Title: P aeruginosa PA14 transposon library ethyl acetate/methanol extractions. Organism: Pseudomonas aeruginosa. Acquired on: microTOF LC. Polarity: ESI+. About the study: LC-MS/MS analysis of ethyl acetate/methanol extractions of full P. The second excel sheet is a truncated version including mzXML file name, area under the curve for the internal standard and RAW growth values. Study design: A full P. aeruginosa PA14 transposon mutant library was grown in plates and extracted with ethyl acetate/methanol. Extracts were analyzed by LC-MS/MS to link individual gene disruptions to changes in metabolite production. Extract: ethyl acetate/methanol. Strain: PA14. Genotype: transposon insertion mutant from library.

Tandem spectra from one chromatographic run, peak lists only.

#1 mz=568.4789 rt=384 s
m/z | intensidad %
:--- | :---
568.472 | 12
515.487 | 5
405.344 | 5
394.367 | 11
370.389 | 8
369.862 | 4
369.445 | 5
369.353 | 17
368.355 | 100
331.324 | 4
328.337 | 4
312.310 | 4
311.301 | 30
294.069 | 4
287.184 | 5
286.180 | 5
284.114 | 5
265.268 | 4
179.066 | 5
123.121 | 9
102.087 | 7
93.073 | 6

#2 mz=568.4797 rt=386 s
m/z | intensidad %
:--- | :---
511.341 | 6
471.319 | 7
430.293 | 7
426.388 | 10
370.352 | 12
369.353 | 18
368.946 | 5
368.353 | 100
326.306 | 5
312.298 | 11
311.306 | 22
286.190 | 18
285.296 | 6
284.306 | 5
177.151 | 11
128.107 | 9
102.100 | 6

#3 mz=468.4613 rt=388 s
m/z | intensidad %
:--- | :---
426.256 | 7
381.300 | 7
370.359 | 5
369.358 | 8
368.356 | 100
329.325 | 6
328.324 | 15
322.322 | 6
312.300 | 8
311.294 | 39
267.275 | 5
247.139 | 6
172.114 | 6
95.088 | 7

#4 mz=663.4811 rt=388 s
m/z | intensidad %
:--- | :---
661.485 | 32
660.327 | 7
608.401 | 16
607.389 | 36
568.023 | 5
553.344 | 6
552.345 | 17
551.330 | 58
496.271 | 30
495.269 | 100
440.210 | 17
439.204 | 64
425.203 | 4
384.144 | 5
383.142 | 29
333.993 | 4
327.086 | 17
307.125 | 9
235.172 | 4
177.015 | 4
161.130 | 4
147.119 | 4

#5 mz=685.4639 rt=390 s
m/z | intensidad %
:--- | :---
681.934 | 32
664.315 | 63
609.386 | 40
551.331 | 100
447.035 | 62
440.228 | 35
403.306 | 38
384.139 | 32
362.178 | 48
355.296 | 47
314.237 | 42
284.296 | 50
207.044 | 38

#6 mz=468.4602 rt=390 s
m/z | intensidad %
:--- | :---
466.337 | 7
431.325 | 7
413.379 | 7
412.375 | 6
385.282 | 6
369.359 | 16
368.766 | 3
368.357 | 100
328.329 | 22
320.118 | 6
312.300 | 24
311.297 | 55
301.089 | 8
281.230 | 8
271.177 | 7
123.128 | 6
116.067 | 5
102.094 | 9
84.083 | 10

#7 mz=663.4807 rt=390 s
m/z | intensidad %
:--- | :---
661.487 | 48
653.092 | 7
608.402 | 12
607.399 | 41
553.330 | 9
552.329 | 14
551.335 | 92
528.052 | 7
497.296 | 9
496.268 | 32
495.267 | 100
477.373 | 5
440.213 | 25
439.208 | 52
384.152 | 8
383.148 | 19
328.094 | 6
327.079 | 29
307.114 | 8
267.985 | 7
251.053 | 7
147.119 | 5

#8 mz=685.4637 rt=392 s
m/z | intensidad %
:--- | :---
682.521 | 28
681.709 | 38
680.495 | 73
678.053 | 45
672.107 | 38
636.370 | 35
609.421 | 33
608.383 | 43
555.378 | 38
552.309 | 35
532.322 | 88
498.264 | 42
497.297 | 42
496.274 | 100
495.252 | 35
440.226 | 53
369.983 | 37
363.161 | 40
327.212 | 53
286.168 | 52
167.792 | 67
91.060 | 32

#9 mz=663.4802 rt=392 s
m/z | intensidad %
:--- | :---
661.487 | 61
615.194 | 5
608.397 | 16
607.566 | 5
607.391 | 47
552.332 | 18
551.333 | 96
547.206 | 5
517.615 | 6
497.249 | 6
496.262 | 36
495.268 | 100
440.203 | 17
439.207 | 57
384.129 | 6
383.140 | 51
381.312 | 5
364.174 | 6
328.081 | 7
327.082 | 8
308.108 | 5
247.018 | 5

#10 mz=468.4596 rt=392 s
m/z | intensidad %
:--- | :---
412.225 | 5
401.310 | 5
369.360 | 33
368.356 | 100
340.917 | 7
328.316 | 15
326.363 | 7
312.302 | 5
311.297 | 81
294.937 | 7
244.131 | 5
243.127 | 5
179.073 | 10
171.120 | 7
102.096 | 15

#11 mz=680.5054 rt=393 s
m/z | intensidad %
:--- | :---
678.458 | 5
664.362 | 8
663.449 | 28
649.007 | 9
637.303 | 13
608.398 | 14
607.397 | 69
591.908 | 7
552.321 | 12
551.332 | 46
496.260 | 18
495.266 | 100
441.217 | 7
440.217 | 19
439.207 | 33
383.144 | 12
320.208 | 7
314.203 | 10
307.147 | 7
251.062 | 8
199.167 | 7

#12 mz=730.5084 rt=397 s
m/z | intensidad %
:--- | :---
727.460 | 3
704.445 | 3
688.441 | 8
687.440 | 40
686.945 | 2
686.442 | 100
685.438 | 48
509.657 | 6
509.309 | 3
374.116 | 3
371.175 | 6
177.118 | 2
